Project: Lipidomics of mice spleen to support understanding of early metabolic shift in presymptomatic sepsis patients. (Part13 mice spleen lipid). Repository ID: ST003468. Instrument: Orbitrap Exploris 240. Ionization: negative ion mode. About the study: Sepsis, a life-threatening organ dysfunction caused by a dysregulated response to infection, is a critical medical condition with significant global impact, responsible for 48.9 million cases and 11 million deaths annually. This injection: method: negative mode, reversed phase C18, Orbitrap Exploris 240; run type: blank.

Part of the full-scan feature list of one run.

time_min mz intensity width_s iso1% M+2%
6.96 362.940 2.5e4 40 - -
6.97 323.884 2.4e4 10 - -
6.98 912.595 5.3e4 11 61 -
6.99 772.609 3.8e4 9 - -
6.99 515.115 3.4e4 16 - -
7.00 618.786 3.6e4 34 - -
7.00 473.851 3.1e4 50 - -
7.00 315.965 2.8e4 18 - -
7.00 298.156 2.8e4 3 - -
7.00 265.887 2.6e4 20 - -
7.01 280.825 4.0e4 16 - -
7.01 354.913 3.1e4 7 - -
7.01 308.935 3.0e4 33 - -
7.01 840.597 2.3e4 5 - -
7.02 851.628 4.4e4 8 - -
7.02 918.612 3.7e4 7 - -
7.02 211.949 3.0e4 37 - -
7.02 248.849 2.2e4 10 - -
7.02 254.917 2.2e4 21 - -
7.03 432.857 3.1e4 18 - -
7.03 495.845 2.7e4 47 - -
7.03 225.002 2.3e4 9 - -
7.03 247.840 2.1e4 3 - -
7.04 262.858 5.9e4 4 - -
7.04 356.923 5.9e4 70 - -
7.04 299.919 5.3e4 11 - -
7.04 222.028 4.2e4 7 - -
7.04 550.798 4.1e4 10 - -
7.04 514.163 4.0e4 9 - -
7.04 505.137 4.0e4 11 - -
7.04 980.582 3.7e4 9 - -
7.04 574.177 3.2e4 16 - -
7.04 202.940 3.1e4 9 - -
7.04 318.937 3.0e4 36 - -
7.04 328.881 2.4e4 27 - -
7.05 514.833 3.4e4 10 - -
7.05 452.845 2.7e4 9 - -
7.05 309.895 2.5e4 16 - -
7.06 243.956 2.4e4 7 - -
7.06 275.906 2.3e4 20 - -
7.08 492.831 4.1e4 13 - -
7.09 272.959 2.6e4 5 - -
7.09 234.912 2.4e4 7 - -
7.09 257.956 2.3e4 40 - -
7.10 420.068 2.6e4 11 - -
7.11 606.196 4.5e4 13 - -
7.12 244.849 2.6e4 76 - -
7.12 381.859 2.4e4 8 - -
7.13 312.857 2.3e4 45 - -
7.14 634.822 2.6e4 20 - -
7.15 687.774 3.0e4 15 - -
7.15 309.174 2.6e4 14 - -
7.15 201.822 2.6e4 25 - -
7.17 866.044 3.1e4 5 - -
7.17 656.807 3.1e4 5 - -
7.17 304.903 2.6e4 8 - -
7.17 275.906 2.2e4 7 - -
7.17 302.899 2.2e4 37 - -
7.19 869.042 2.5e4 5 - -
7.19 323.885 2.5e4 14 - -
7.21 436.816 2.3e4 4 - -
7.22 868.040 3.4e4 5 - -
7.22 343.910 2.8e4 13 - -
7.22 255.770 2.6e4 13 - -
7.22 617.226 2.4e4 4 - -
7.23 227.796 3.0e4 15 - -
7.23 222.028 2.5e4 12 - -
7.24 354.913 3.1e4 7 - -
7.24 441.892 2.6e4 3 - -
7.24 566.774 2.2e4 5 - -
7.27 626.253 2.5e4 19 - -
7.27 246.965 2.2e4 21 - -
7.28 722.795 3.1e4 19 - -
7.28 520.832 2.9e4 26 - -
7.28 564.830 2.9e4 28 - -
7.28 571.851 2.6e4 4 - -
7.28 212.929 2.5e4 49 - -
7.30 393.172 3.1e4 15 - -
7.30 254.917 2.8e4 24 - -
7.31 436.877 2.7e4 26 - -
7.31 280.905 2.7e4 15 - -
7.31 250.145 2.5e4 44 - -
7.32 514.833 3.5e4 57 - -
7.32 320.875 3.3e4 78 - -
7.32 508.816 2.9e4 26 - -
7.32 631.817 2.3e4 9 - -
7.33 625.803 3.3e4 11 - -
7.33 574.178 2.3e4 9 - -
7.34 304.903 2.5e4 17 - -
7.34 324.882 2.1e4 3 - -
7.35 634.822 3.0e4 19 - -
7.36 696.794 2.7e4 56 - -
7.38 359.871 2.5e4 13 - -
7.40 790.784 2.2e4 4 - -
7.41 420.069 2.5e4 7 - -
7.41 526.849 2.4e4 11 - -
7.41 716.779 2.3e4 9 - -
7.41 247.840 2.3e4 12 - -
7.41 514.164 2.2e4 8 - -
7.42 354.913 2.4e4 13 - -
